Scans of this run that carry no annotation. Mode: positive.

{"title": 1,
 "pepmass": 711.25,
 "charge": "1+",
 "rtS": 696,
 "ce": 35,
 "peaks": [[367.20,100],[577.07,6],[578.62,5],[594.77,11],[595.68,4],[665.00,5],[675.14,10],[701.88,8]]}

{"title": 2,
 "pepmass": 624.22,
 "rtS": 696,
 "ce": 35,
 "peaks": [[221.04,7],[280.04,100]]}

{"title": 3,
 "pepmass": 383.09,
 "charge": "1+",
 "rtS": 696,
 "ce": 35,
 "peaks": [[253.97,6],[254.98,4],[256.96,7],[264.66,5],[266.75,6],[285.18,9],[314.70,18],[325.04,8],[333.75,8],[344.92,8],[365.32,31],[366.12,100]]}

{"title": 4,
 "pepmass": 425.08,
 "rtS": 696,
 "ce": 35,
 "peaks": [[367.19,100]]}

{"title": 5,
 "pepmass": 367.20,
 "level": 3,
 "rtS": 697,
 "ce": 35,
 "peaks": [[205.02,100],[209.01,4]]}

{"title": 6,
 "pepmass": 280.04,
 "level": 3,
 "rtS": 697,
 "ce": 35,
 "peaks": [[104.03,26],[221.03,100]]}

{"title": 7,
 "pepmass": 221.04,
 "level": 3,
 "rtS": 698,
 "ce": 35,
 "peaks": [[177.10,100]]}

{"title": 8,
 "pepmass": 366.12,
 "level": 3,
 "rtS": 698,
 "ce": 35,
 "peaks": [[165.78,19],[214.03,100],[222.70,28],[314.25,59],[317.77,17]]}

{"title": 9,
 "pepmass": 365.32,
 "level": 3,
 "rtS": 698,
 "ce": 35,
 "peaks": [[305.12,100],[337.79,92]]}

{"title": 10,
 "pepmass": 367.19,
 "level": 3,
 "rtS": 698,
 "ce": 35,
 "peaks": [[205.09,100]]}

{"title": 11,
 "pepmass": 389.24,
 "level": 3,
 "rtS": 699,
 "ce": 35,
 "peaks": [[135.05,38],[191.02,100],[209.25,56],[221.08,16],[225.00,12],[226.92,24],[233.13,21],[251.15,32],[281.07,81],[289.34,15],[299.11,19],[311.00,64],[334.22,10],[335.24,85],[370.95,51]]}

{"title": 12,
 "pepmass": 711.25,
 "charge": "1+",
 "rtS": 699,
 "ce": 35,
 "peaks": [[367.19,100]]}

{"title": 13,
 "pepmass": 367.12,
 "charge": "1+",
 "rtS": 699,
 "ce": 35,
 "peaks": [[205.07,100]]}

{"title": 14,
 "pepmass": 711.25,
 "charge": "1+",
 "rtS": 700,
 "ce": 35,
 "peaks": [[367.17,100]]}

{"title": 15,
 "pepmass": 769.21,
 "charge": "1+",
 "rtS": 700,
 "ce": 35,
 "peaks": [[367.25,41],[425.04,100]]}

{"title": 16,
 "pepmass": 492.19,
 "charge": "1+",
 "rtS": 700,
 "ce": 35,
 "peaks": [[147.92,100],[182.91,10],[344.97,7],[367.19,4]]}

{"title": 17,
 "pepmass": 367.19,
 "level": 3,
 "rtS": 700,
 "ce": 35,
 "peaks": [[205.04,100]]}

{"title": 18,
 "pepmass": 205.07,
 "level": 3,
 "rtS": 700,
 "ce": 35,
 "peaks": [[52.04,100]]}

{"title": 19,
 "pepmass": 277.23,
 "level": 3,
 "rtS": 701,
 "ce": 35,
 "peaks": [[205.05,100]]}

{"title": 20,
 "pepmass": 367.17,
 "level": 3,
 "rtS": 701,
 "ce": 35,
 "peaks": [[205.11,100]]}

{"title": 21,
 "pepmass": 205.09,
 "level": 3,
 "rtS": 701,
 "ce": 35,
 "peaks": [[205.29,100]]}

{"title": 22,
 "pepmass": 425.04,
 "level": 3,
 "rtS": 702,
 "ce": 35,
 "peaks": [[207.85,30],[229.56,8],[348.91,45],[367.05,100]]}

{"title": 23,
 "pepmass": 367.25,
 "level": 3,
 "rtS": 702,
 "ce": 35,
 "peaks": [[204.95,100]]}

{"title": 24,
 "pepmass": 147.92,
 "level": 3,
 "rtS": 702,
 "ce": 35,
 "peaks": [[101.91,19],[130.03,100]]}

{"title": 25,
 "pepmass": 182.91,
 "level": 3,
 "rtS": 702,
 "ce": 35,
 "peaks": [[129.18,7],[146.91,57],[164.87,100]]}

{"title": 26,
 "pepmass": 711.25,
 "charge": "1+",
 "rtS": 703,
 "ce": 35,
 "peaks": [[367.20,100]]}

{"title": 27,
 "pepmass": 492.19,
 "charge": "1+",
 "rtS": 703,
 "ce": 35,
 "peaks": [[147.94,100],[183.04,7],[344.88,11]]}

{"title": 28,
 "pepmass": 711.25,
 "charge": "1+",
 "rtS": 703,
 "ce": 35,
 "peaks": [[367.30,100]]}

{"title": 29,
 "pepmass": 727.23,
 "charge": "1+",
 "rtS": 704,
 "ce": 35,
 "peaks": [[271.95,10],[280.05,14],[383.31,100],[522.37,16],[565.71,9],[579.05,5],[601.56,7],[623.77,19]]}

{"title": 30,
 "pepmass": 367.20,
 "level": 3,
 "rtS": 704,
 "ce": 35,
 "peaks": [[205.05,100]]}

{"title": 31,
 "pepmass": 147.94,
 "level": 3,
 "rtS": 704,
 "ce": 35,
 "peaks": [[101.85,22],[130.00,100]]}

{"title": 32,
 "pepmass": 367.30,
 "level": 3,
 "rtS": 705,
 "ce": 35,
 "peaks": [[205.03,100]]}

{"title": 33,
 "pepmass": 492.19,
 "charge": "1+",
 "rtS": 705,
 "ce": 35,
 "peaks": [[147.95,100],[183.11,8],[344.71,8]]}

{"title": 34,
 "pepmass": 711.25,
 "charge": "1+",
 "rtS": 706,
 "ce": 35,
 "peaks": [[367.18,100]]}

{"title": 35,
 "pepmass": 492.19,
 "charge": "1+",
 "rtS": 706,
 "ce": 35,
 "peaks": [[147.91,97],[148.97,100],[183.21,8],[296.03,4],[330.28,5],[474.08,5]]}

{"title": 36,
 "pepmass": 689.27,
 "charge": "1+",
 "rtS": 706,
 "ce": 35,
 "peaks": [[345.14,12],[509.37,24],[527.31,100],[556.31,23],[569.35,14],[616.49,5],[629.47,13],[643.94,19],[659.69,34]]}

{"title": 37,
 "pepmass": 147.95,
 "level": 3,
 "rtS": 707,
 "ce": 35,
 "peaks": [[102.00,18],[129.91,100]]}

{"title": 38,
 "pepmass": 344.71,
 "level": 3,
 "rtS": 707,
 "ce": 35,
 "peaks": [[154.46,31],[260.23,100]]}

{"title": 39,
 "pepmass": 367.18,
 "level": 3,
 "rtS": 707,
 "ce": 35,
 "peaks": [[205.00,100]]}

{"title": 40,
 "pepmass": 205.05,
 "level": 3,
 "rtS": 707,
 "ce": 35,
 "peaks": [[73.15,100]]}

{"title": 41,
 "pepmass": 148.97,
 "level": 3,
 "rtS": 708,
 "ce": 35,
 "peaks": [[102.98,18],[130.99,100]]}

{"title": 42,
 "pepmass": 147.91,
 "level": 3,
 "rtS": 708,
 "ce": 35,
 "peaks": [[102.10,12],[130.06,100]]}

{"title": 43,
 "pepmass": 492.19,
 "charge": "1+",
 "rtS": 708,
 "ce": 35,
 "peaks": [[126.46,4],[148.01,100],[148.97,43],[183.11,12],[184.11,6],[345.92,6]]}

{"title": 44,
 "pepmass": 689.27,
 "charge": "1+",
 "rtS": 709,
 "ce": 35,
 "peaks": [[344.84,100],[347.18,11],[509.28,6],[527.43,17],[574.55,8]]}

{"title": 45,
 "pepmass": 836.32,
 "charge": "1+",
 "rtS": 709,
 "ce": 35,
 "peaks": [[331.40,100],[375.31,72],[487.25,75],[507.53,46],[522.44,49],[543.44,18],[586.66,86],[663.70,82],[689.44,54],[751.90,75],[761.80,31],[776.49,29],[790.62,64],[791.65,88],[794.14,18]]}

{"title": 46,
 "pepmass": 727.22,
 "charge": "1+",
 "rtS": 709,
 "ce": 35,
 "peaks": [[220.93,31],[278.34,20],[322.95,12],[383.33,50],[419.54,17],[435.21,17],[565.42,17],[580.83,5],[598.12,21],[641.70,100],[642.54,48],[655.52,24],[683.45,14]]}

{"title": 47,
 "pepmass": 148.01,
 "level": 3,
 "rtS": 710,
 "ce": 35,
 "peaks": [[101.78,23],[129.98,100]]}

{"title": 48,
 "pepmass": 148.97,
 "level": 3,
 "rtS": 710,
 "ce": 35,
 "peaks": [[130.92,100]]}

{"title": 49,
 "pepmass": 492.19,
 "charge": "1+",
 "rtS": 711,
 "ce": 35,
 "peaks": [[148.01,100],[149.07,87],[183.92,10],[345.87,7],[484.15,21]]}

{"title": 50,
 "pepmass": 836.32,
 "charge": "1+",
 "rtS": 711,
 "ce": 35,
 "peaks": [[441.44,63],[836.69,100]]}

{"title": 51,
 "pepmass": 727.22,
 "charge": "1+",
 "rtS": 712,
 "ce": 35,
 "peaks": [[203.15,36],[211.12,33],[236.82,51],[403.04,100],[598.50,31],[641.62,59]]}

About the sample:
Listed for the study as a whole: food metagenome, blank sample
Acquired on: LTQ-FT (Thermo Fisher Scientific)
Sample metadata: food: Pork hum; organism: food metagenome
Project: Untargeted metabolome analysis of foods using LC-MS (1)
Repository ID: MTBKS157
